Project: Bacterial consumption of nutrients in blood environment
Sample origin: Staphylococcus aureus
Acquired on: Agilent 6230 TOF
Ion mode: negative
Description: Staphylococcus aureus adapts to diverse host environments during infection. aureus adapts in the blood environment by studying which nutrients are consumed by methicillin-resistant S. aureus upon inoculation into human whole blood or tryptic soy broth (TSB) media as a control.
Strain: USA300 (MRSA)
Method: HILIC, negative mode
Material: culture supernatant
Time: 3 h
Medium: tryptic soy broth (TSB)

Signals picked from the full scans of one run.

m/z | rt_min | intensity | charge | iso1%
572.220 | 1.75 | 7.0e4 | 1 | 30
463.194 | 1.75 | 6.4e4 | - | -
586.235 | 1.75 | 5.9e4 | 1 | 32
80.974 | 1.77 | 6.6e6 | 1 | 1
165.039 | 1.77 | 2.1e5 | 1 | 7
174.837 | 1.77 | 1.9e5 | 1 | 10
291.097 | 1.77 | 9.8e4 | - | -
267.073 | 1.77 | 9.2e4 | 1 | 12
345.102 | 1.77 | 7.9e4 | - | -
386.118 | 1.77 | 6.3e4 | 1 | 24
399.151 | 1.78 | 7.9e5 | 1 | 20
170.832 | 1.78 | 7.3e5 | - | -
379.135 | 1.78 | 7.2e5 | 1 | 22
168.835 | 1.78 | 4.6e5 | - | -
334.116 | 1.78 | 3.3e5 | 1 | 19
197.806 | 1.78 | 1.7e5 | - | -
169.833 | 1.78 | 1.3e5 | - | -
195.810 | 1.78 | 1.3e5 | - | -
528.229 | 1.78 | 1.2e5 | 1 | 29
171.830 | 1.78 | 1.1e5 | - | -
92.927 | 1.78 | 1.0e5 | - | -
167.835 | 1.78 | 8.7e4 | - | -
199.803 | 1.78 | 8.5e4 | - | -
253.058 | 1.78 | 7.8e4 | - | -
94.924 | 1.78 | 7.0e4 | - | -
498.220 | 1.78 | 6.7e4 | - | -
235.048 | 1.80 | 2.0e6 | 1 | 10
134.864 | 1.80 | 1.7e6 | - | -
132.867 | 1.80 | 1.5e6 | - | -
179.055 | 1.80 | 1.3e6 | 1 | 8
199.071 | 1.80 | 9.4e5 | 1 | 11
955.972 | 1.80 | 9.1e5 | 1 | 20
364.127 | 1.80 | 7.9e5 | 1 | 26
136.863 | 1.80 | 6.4e5 | - | -
359.118 | 1.80 | 2.5e5 | 1 | 15
215.032 | 1.80 | 2.5e5 | 1 | 7
279.146 | 1.80 | 1.9e5 | - | -
320.100 | 1.80 | 9.4e4 | - | -
138.859 | 1.80 | 8.7e4 | - | -
328.149 | 1.80 | 7.9e4 | - | -
